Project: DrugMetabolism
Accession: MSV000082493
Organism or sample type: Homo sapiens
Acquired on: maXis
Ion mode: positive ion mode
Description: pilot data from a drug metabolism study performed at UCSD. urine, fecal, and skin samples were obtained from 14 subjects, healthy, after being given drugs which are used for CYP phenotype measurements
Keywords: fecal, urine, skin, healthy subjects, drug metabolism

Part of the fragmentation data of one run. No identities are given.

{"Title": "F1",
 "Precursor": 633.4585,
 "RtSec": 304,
 "mass_to_charge": [633.4605, 337.1022, 631.4315, 204.0811, 137.1033, 387.2044, 177.1131, 557.4724, 572.3638, 373.2332],
 "intensity": [100, 18, 13, 7, 7, 6, 6, 6, 6, 6]}

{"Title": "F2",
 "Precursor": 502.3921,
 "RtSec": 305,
 "mass_to_charge": [502.3870, 485.3806, 484.3853, 137.1005, 337.1019, 499.3486, 108.0745, 149.1230, 189.1675, 207.0101],
 "intensity": [100, 30, 29, 10, 9, 9, 9, 9, 8, 8]}

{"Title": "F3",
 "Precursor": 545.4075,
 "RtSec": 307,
 "mass_to_charge": [337.1048, 543.3927, 490.2790, 523.0331, 120.9656, 215.1498, 337.1481, 301.1158, 356.1909, 533.2086],
 "intensity": [100, 34, 29, 29, 26, 25, 22, 21, 20, 20]}

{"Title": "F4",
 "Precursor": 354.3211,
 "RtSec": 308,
 "mass_to_charge": [331.3046, 338.3420, 332.3041, 165.0844, 313.2894, 97.1019, 107.9661, 131.0828, 125.1297, 301.2519],
 "intensity": [100, 95, 69, 59, 53, 39, 30, 30, 29, 29]}

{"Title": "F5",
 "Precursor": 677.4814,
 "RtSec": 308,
 "mass_to_charge": [365.1359, 337.1033, 677.4834, 366.1427, 338.1174, 674.5275, 365.1830, 365.0898],
 "intensity": [100, 58, 49, 18, 12, 5, 5, 5]}

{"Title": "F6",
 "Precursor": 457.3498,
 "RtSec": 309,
 "mass_to_charge": [457.3538, 149.0567, 324.0355, 278.9612, 199.1238, 373.2722, 406.0160, 435.0883, 429.4641, 381.2642],
 "intensity": [100, 15, 7, 7, 7, 6, 6, 5, 5, 5]}

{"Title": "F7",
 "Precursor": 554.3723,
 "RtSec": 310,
 "mass_to_charge": [554.3702, 551.6251, 215.1534, 551.2618, 88.0426, 142.9471, 337.1010, 117.0816, 287.1640, 510.9581],
 "intensity": [100, 14, 7, 7, 6, 6, 4, 4, 4, 4]}

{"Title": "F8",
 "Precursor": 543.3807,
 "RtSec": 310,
 "mass_to_charge": [186.1240, 327.2063, 215.1526, 541.4185, 244.1715, 117.0904, 413.3758, 291.2185, 379.3198, 313.1957],
 "intensity": [100, 63, 51, 35, 31, 27, 27, 26, 26, 23]}

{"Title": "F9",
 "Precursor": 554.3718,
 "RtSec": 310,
 "mass_to_charge": [554.3752, 551.6318, 337.1111, 117.0849, 157.1075, 524.2754, 551.5822, 466.3852, 552.6483, 476.3560],
 "intensity": [100, 24, 13, 8, 6, 6, 5, 5, 5, 5]}

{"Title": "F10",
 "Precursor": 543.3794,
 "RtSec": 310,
 "mass_to_charge": [186.1194, 117.0871, 337.1042, 231.0846, 175.1248, 505.3422, 186.1477, 215.1642, 291.2257, 504.2959],
 "intensity": [100, 94, 90, 51, 50, 47, 43, 41, 38, 38]}

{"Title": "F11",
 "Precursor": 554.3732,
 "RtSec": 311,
 "mass_to_charge": [554.3734, 551.6371, 551.6041, 511.2823, 552.6356, 117.0888, 337.0882, 186.1343, 336.8850, 355.0629],
 "intensity": [100, 19, 8, 7, 7, 6, 5, 5, 5, 5]}

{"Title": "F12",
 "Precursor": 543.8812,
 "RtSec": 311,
 "mass_to_charge": [337.1053, 117.0888, 215.1435, 118.0879, 447.3019, 186.1192, 175.1307, 288.9201, 158.0052, 81.0245],
 "intensity": [100, 39, 30, 29, 27, 26, 25, 20, 20, 19]}

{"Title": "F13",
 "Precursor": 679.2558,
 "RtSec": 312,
 "mass_to_charge": [365.1359, 337.1046, 366.1404, 338.1092, 677.4874, 539.5225, 538.5156],
 "intensity": [100, 33, 26, 21, 15, 6, 4]}

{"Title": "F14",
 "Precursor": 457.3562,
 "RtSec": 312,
 "mass_to_charge": [457.3525, 149.0583, 384.2391, 329.0113, 329.1559, 251.0542, 317.2518, 249.1166, 455.3486, 164.0779],
 "intensity": [100, 24, 10, 10, 9, 8, 8, 7, 7, 6]}

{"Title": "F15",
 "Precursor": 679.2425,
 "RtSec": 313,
 "mass_to_charge": [365.1364, 337.1061, 366.1401, 338.1077, 353.3011],
 "intensity": [100, 53, 42, 7, 4]}

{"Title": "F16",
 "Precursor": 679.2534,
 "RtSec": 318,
 "mass_to_charge": [365.1360, 337.1060, 366.1381, 338.1084, 538.5194, 677.0395],
 "intensity": [100, 45, 18, 9, 5, 5]}

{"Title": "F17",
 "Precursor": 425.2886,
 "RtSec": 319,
 "mass_to_charge": [425.2872, 123.0396, 384.9000, 168.0533, 245.1196, 406.3418, 258.0993, 368.2685, 387.0458, 406.3117],
 "intensity": [100, 7, 7, 7, 6, 6, 6, 6, 5, 5]}

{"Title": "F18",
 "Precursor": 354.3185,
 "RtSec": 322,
 "mass_to_charge": [331.3072, 332.3030, 354.3224, 313.2877, 75.0212, 117.0702, 107.0446, 147.0833, 204.9479, 165.0863],
 "intensity": [100, 34, 34, 24, 11, 10, 9, 9, 8, 8]}

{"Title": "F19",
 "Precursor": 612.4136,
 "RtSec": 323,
 "mass_to_charge": [612.4125, 337.1042, 610.5884, 117.0869, 215.1418, 136.0693, 223.0687, 549.2094, 477.9467, 609.3666],
 "intensity": [100, 36, 19, 17, 13, 12, 12, 11, 10, 10]}

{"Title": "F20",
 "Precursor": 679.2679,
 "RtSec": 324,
 "mass_to_charge": [365.1370, 337.1035, 366.1403, 538.5158, 338.1045],
 "intensity": [100, 37, 27, 9, 8]}

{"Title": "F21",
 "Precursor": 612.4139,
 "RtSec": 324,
 "mass_to_charge": [612.4135, 337.1050, 610.5649, 129.0143, 197.0830, 283.2616, 186.1218, 295.1451, 344.9906, 97.0985],
 "intensity": [100, 11, 6, 5, 5, 5, 4, 4, 4, 3]}

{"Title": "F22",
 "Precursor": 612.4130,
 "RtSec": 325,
 "mass_to_charge": [612.4176, 283.2623, 610.4382, 603.1458, 610.5826, 568.9589, 610.5486, 215.1545, 244.1620, 157.1021],
 "intensity": [100, 11, 8, 7, 6, 6, 6, 5, 5, 5]}

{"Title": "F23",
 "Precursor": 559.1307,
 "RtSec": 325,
 "mass_to_charge": [559.1326, 357.0653, 373.1093, 299.0618, 223.0626, 371.1010, 225.0599, 225.0374, 301.0587, 87.0394],
 "intensity": [100, 7, 5, 4, 4, 2, 2, 2, 2, 2]}

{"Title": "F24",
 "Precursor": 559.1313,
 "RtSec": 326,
 "mass_to_charge": [559.1307, 373.0972, 374.1005, 357.0738, 225.0616, 301.0606, 215.1532, 371.0991, 281.0553, 302.0533],
 "intensity": [100, 6, 6, 4, 4, 3, 3, 3, 2, 2]}

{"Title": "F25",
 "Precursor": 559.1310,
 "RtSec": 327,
 "mass_to_charge": [559.1323, 373.1030, 357.0703, 301.0542, 353.1166, 281.0424, 337.1128, 545.2443, 244.0535, 472.4050],
 "intensity": [100, 23, 15, 11, 10, 9, 9, 8, 8, 8]}

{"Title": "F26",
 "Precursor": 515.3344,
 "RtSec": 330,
 "mass_to_charge": [515.3342, 475.1566, 442.2055, 310.1664, 171.9592, 313.0597, 441.9376, 499.3451, 107.0839, 137.0591],
 "intensity": [100, 8, 6, 6, 6, 6, 6, 6, 5, 5]}

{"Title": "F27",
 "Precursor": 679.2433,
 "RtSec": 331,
 "mass_to_charge": [365.1372, 337.1052, 366.1408, 338.1100, 538.5245],
 "intensity": [100, 52, 16, 13, 7]}

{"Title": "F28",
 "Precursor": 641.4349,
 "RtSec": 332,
 "mass_to_charge": [641.4351, 215.1428, 337.1036, 233.1673, 186.1200, 638.5893, 366.1214, 234.1900, 475.1903, 146.0645],
 "intensity": [100, 6, 5, 5, 4, 4, 3, 3, 3, 3]}

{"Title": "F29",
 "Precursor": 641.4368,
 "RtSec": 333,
 "mass_to_charge": [641.4308, 639.4686, 99.0791, 157.1006, 186.1236, 337.1102, 638.9572, 187.1266, 563.9688, 193.1156],
 "intensity": [100, 8, 8, 6, 6, 6, 5, 5, 5, 5]}

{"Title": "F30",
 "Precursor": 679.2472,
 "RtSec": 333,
 "mass_to_charge": [365.1374, 337.1040, 366.1372, 538.5225, 338.1075],
 "intensity": [100, 51, 25, 10, 9]}
